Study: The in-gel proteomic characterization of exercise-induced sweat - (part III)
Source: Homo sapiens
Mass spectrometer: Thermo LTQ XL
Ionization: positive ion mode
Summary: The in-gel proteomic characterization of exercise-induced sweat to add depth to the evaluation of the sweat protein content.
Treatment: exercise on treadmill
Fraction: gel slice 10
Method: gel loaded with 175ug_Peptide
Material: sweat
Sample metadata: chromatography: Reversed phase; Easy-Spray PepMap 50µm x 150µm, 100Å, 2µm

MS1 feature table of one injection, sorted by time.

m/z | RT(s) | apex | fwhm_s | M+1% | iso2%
533.214 | 1148 | 6.5e3 | 132 | - | -
661.275 | 1148 | 5.8e3 | 192 | - | -
421.224 | 1148 | 3.9e3 | 150 | - | -
361.026 | 1148 | 3.8e3 | 168 | - | -
385.220 | 1157 | 7.5e3 | 177 | - | -
640.195 | 1157 | 7.2e3 | 156 | - | -
651.244 | 1157 | 6.9e3 | 114 | - | -
712.237 | 1157 | 5.7e3 | 247 | - | -
454.234 | 1157 | 4.7e3 | 224 | - | -
635.276 | 1157 | 4.6e3 | 97 | - | -
661.296 | 1166 | 9.6e3 | 194 | - | -
602.235 | 1166 | 5.1e3 | 150 | - | -
391.128 | 1166 | 4.6e3 | 185 | - | -
682.235 | 1166 | 4.5e3 | 97 | - | -
757.167 | 1166 | 4.0e3 | 162 | - | -
657.262 | 1166 | 3.5e3 | 106 | - | -
540.290 | 1175 | 6.3e3 | 168 | - | -
657.258 | 1175 | 5.8e3 | 150 | - | -
368.193 | 1175 | 5.7e3 | 150 | - | -
564.248 | 1175 | 5.7e3 | 212 | - | -
633.800 | 1175 | 4.8e3 | 133 | - | -
642.192 | 1175 | 3.8e3 | 156 | - | -
607.196 | 1175 | 3.2e3 | 124 | - | -
402.246 | 1183 | 9.1e3 | 185 | - | -
841.247 | 1183 | 6.6e3 | 132 | - | -
613.251 | 1183 | 4.9e3 | 132 | - | -
853.477 | 1183 | 4.3e3 | 97 | - | -
503.107 | 1183 | 3.1e3 | 136 | - | -
515.312 | 1192 | 8.2e3 | 141 | - | -
499.262 | 1192 | 7.1e3 | 159 | - | -
626.329 | 1192 | 5.5e3 | 133 | - | -
713.245 | 1192 | 5.2e3 | 62 | - | -
545.303 | 1192 | 4.8e3 | 159 | - | -
801.411 | 1192 | 3.6e3 | 53 | - | -
515.344 | 1201 | 9.3e3 | 132 | - | -
374.240 | 1201 | 7.9e3 | 124 | - | -
388.256 | 1201 | 7.4e3 | 168 | - | -
603.374 | 1201 | 6.9e3 | 203 | - | -
622.323 | 1201 | 5.8e3 | 141 | - | -
618.255 | 1201 | 5.1e3 | 97 | - | -
1170.452 | 1201 | 4.6e3 | 124 | - | -
791.256 | 1201 | 4.6e3 | 88 | - | -
578.244 | 1201 | 4.2e3 | 62 | - | -
370.245 | 1201 | 3.6e3 | 97 | - | -
1145.464 | 1201 | 3.5e3 | 71 | - | -
385.245 | 1201 | 2.7e3 | 53 | - | -
654.278 | 1210 | 9.6e3 | 141 | - | -
607.252 | 1210 | 8.2e3 | 132 | - | -
431.236 | 1210 | 6.4e3 | 62 | - | -
498.303 | 1210 | 5.1e3 | 159 | - | -
966.457 | 1210 | 4.9e3 | 168 | - | -
773.387 | 1210 | 4.8e3 | 88 | - | -
671.337 | 1210 | 4.8e3 | 240 | - | -
805.219 | 1210 | 4.7e3 | 142 | - | -
762.395 | 1210 | 4.4e3 | 142 | 113 | -
620.240 | 1210 | 4.3e3 | 124 | - | -
382.117 | 1210 | 3.4e3 | 106 | - | -
516.314 | 1219 | 9.0e3 | 159 | - | -
590.359 | 1219 | 7.5e3 | 115 | - | -
563.747 | 1219 | 5.7e3 | 124 | - | -
611.236 | 1219 | 5.6e3 | 189 | - | -
1186.417 | 1219 | 5.3e3 | 88 | - | -
1015.483 | 1219 | 4.7e3 | 106 | - | -
1128.491 | 1219 | 4.1e3 | 106 | - | -
577.241 | 1228 | 8.5e3 | 124 | - | -
667.313 | 1228 | 7.5e3 | 212 | - | -
700.297 | 1228 | 4.9e3 | 187 | - | -
697.273 | 1228 | 4.9e3 | 177 | - | -
613.254 | 1228 | 3.1e3 | 62 | - | -
413.267 | 1228 | 2.6e3 | 89 | - | -
585.270 | 1237 | 6.7e3 | 177 | - | -
775.289 | 1237 | 6.6e3 | 194 | 71 | -
530.330 | 1237 | 4.8e3 | 212 | - | -
796.336 | 1237 | 4.2e3 | 151 | - | -
732.338 | 1237 | 4.2e3 | 106 | - | -
706.276 | 1237 | 3.6e3 | 97 | - | -
691.228 | 1237 | 2.6e3 | 71 | - | -
764.317 | 1245 | 6.9e3 | 168 | - | -
390.243 | 1245 | 5.9e3 | 151 | - | -
611.338 | 1245 | 5.8e3 | 203 | - | -
802.371 | 1254 | 8.2e3 | 89 | - | -
505.171 | 1254 | 5.8e3 | 203 | - | -
683.290 | 1254 | 5.1e3 | 141 | - | -
596.274 | 1254 | 4.9e3 | 150 | - | -
725.305 | 1254 | 4.9e3 | 124 | - | -
763.292 | 1254 | 4.7e3 | 97 | - | -
458.261 | 1254 | 3.2e3 | 115 | - | -
787.259 | 1263 | 5.8e3 | 187 | - | -
834.283 | 1263 | 5.5e3 | 124 | - | -
530.282 | 1263 | 4.5e3 | 133 | - | -
523.309 | 1263 | 4.4e3 | 106 | - | -
656.291 | 1263 | 4.1e3 | 124 | - | -
789.255 | 1263 | 4.0e3 | 106 | - | -
721.271 | 1263 | 3.6e3 | 115 | - | -
396.152 | 1263 | 2.0e3 | 88 | - | -
502.324 | 1272 | 9.1e3 | 159 | - | -
737.320 | 1272 | 6.9e3 | 106 | - | -
1133.479 | 1272 | 6.0e3 | 62 | - | -
873.408 | 1272 | 5.8e3 | 133 | - | -
773.263 | 1272 | 5.3e3 | 115 | - | -
359.102 | 1272 | 4.6e3 | 168 | - | -
944.446 | 1272 | 4.6e3 | 106 | - | -
658.377 | 1272 | 4.0e3 | 151 | - | -
698.277 | 1272 | 3.6e3 | 133 | - | -
819.196 | 1272 | 2.8e3 | 97 | - | -
589.260 | 1281 | 9.2e3 | 142 | - | -
660.297 | 1281 | 9.0e3 | 133 | - | -
714.426 | 1281 | 7.9e3 | 62 | - | -
774.271 | 1281 | 7.7e3 | 177 | - | -
731.334 | 1281 | 6.7e3 | 133 | - | -
706.306 | 1281 | 6.4e3 | 195 | - | -
743.338 | 1281 | 5.7e3 | 142 | - | -
488.145 | 1281 | 4.9e3 | 53 | - | -
679.396 | 1281 | 4.6e3 | 115 | - | -
668.358 | 1281 | 3.2e3 | 115 | - | -
633.321 | 1281 | 2.4e3 | 89 | - | -
682.837 | 1281 | 2.4e3 | 62 | - | -
655.269 | 1281 | 2.3e3 | 62 | - | -
731.311 | 1290 | 8.5e3 | 177 | 42 | -
741.311 | 1290 | 7.1e3 | 124 | - | -
676.296 | 1290 | 6.8e3 | 142 | - | -
1266.565 | 1290 | 5.1e3 | 35 | - | -
394.140 | 1290 | 4.8e3 | 159 | - | -
606.329 | 1290 | 4.6e3 | 124 | - | -
555.749 | 1290 | 4.6e3 | 89 | - | -
654.314 | 1290 | 4.3e3 | 133 | - | -
796.291 | 1290 | 3.7e3 | 106 | - | -
1112.499 | 1290 | 3.6e3 | 98 | - | -
804.231 | 1290 | 3.4e3 | 71 | - | -
689.347 | 1290 | 2.5e3 | 124 | - | -
734.387 | 1290 | 2.5e3 | 80 | - | -
370.245 | 1299 | 3.2e3 | 44 | - | -
715.264 | 1299 | 1.9e3 | 44 | - | -
682.336 | 1307 | 6.4e3 | 177 | - | -
377.153 | 1307 | 6.3e3 | 89 | - | -
753.293 | 1307 | 5.5e3 | 124 | - | -
722.358 | 1307 | 4.8e3 | 142 | - | -
812.302 | 1307 | 4.6e3 | 169 | - | -
571.278 | 1307 | 4.0e3 | 142 | - | -
815.355 | 1307 | 4.0e3 | 62 | - | -
840.299 | 1307 | 3.9e3 | 204 | - | -
733.410 | 1307 | 3.3e3 | 133 | - | -
768.254 | 1307 | 2.4e3 | 89 | - | -
613.313 | 1307 | 1.8e3 | 53 | - | -
803.223 | 1316 | 8.7e3 | 115 | - | -
531.093 | 1316 | 6.8e3 | 142 | - | -
590.263 | 1325 | 4.1e3 | 124 | - | -
673.279 | 1325 | 3.2e3 | 214 | - | -
500.063 | 1325 | 2.9e3 | 116 | - | -
774.309 | 1334 | 5.6e3 | 213 | - | -
818.319 | 1334 | 5.1e3 | 195 | - | -
361.026 | 1334 | 3.3e3 | 107 | - | -
487.067 | 1343 | 4.0e3 | 98 | - | -
1521.783 | 1343 | 3.6e3 | 81 | - | -
849.415 | 1352 | 6.7e3 | 124 | - | -
443.027 | 1352 | 3.2e3 | 54 | - | -
489.056 | 1352 | 2.1e3 | 63 | - | -
1129.470 | 1361 | 5.7e3 | 81 | - | -
741.389 | 1370 | 7.0e3 | 45 | - | -
1083.512 | 1370 | 6.8e3 | 72 | - | -
643.353 | 1370 | 6.3e3 | 36 | - | -
545.267 | 1370 | 4.3e3 | 36 | - | -
357.177 | 1379 | 7.1e3 | 81 | - | -
914.470 | 1379 | 5.0e3 | 45 | - | -
376.148 | 1379 | 4.4e3 | 117 | - | -
447.185 | 1388 | 8.8e3 | 108 | - | -
516.005 | 1388 | 6.0e3 | 152 | - | -
588.115 | 1388 | 4.0e3 | 204 | - | -
564.275 | 1388 | 2.8e3 | 161 | - | -
500.033 | 1397 | 7.6e3 | 161 | - | -
1112.465 | 1397 | 6.7e3 | 63 | - | -
488.145 | 1397 | 6.4e3 | 63 | - | -
377.113 | 1397 | 6.1e3 | 63 | - | -
1175.409 | 1397 | 5.8e3 | 36 | - | -
482.964 | 1397 | 4.9e3 | 117 | - | -
406.108 | 1397 | 4.8e3 | 143 | - | -
379.906 | 1397 | 3.8e3 | 142 | - | -
803.411 | 1397 | 3.7e3 | 45 | - | -
1184.356 | 1397 | 3.6e3 | 54 | - | -
547.894 | 1397 | 3.3e3 | 108 | - | -
486.991 | 1397 | 2.6e3 | 36 | - | -
508.987 | 1406 | 9.6e3 | 178 | - | -
1185.362 | 1406 | 8.2e3 | 54 | - | -
622.323 | 1406 | 7.3e3 | 54 | - | -
605.339 | 1406 | 6.1e3 | 117 | - | -
548.902 | 1406 | 6.0e3 | 99 | - | -
724.939 | 1406 | 5.8e3 | 153 | - | -
1164.383 | 1406 | 5.2e3 | 45 | - | -
360.086 | 1406 | 5.0e3 | 117 | - | -
702.332 | 1406 | 5.0e3 | 99 | - | -
1170.395 | 1406 | 4.7e3 | 63 | - | -
578.952 | 1406 | 4.6e3 | 160 | - | -
486.044 | 1406 | 3.6e3 | 117 | - | -
1155.402 | 1406 | 3.3e3 | 72 | - | -
708.975 | 1406 | 2.9e3 | 63 | - | -
486.958 | 1406 | 2.8e3 | 126 | - | -
1191.374 | 1406 | 2.5e3 | 54 | - | -
722.309 | 1415 | 5.5e3 | 133 | - | -
1045.463 | 1415 | 4.7e3 | 72 | - | -
1067.445 | 1415 | 4.7e3 | 81 | - | -
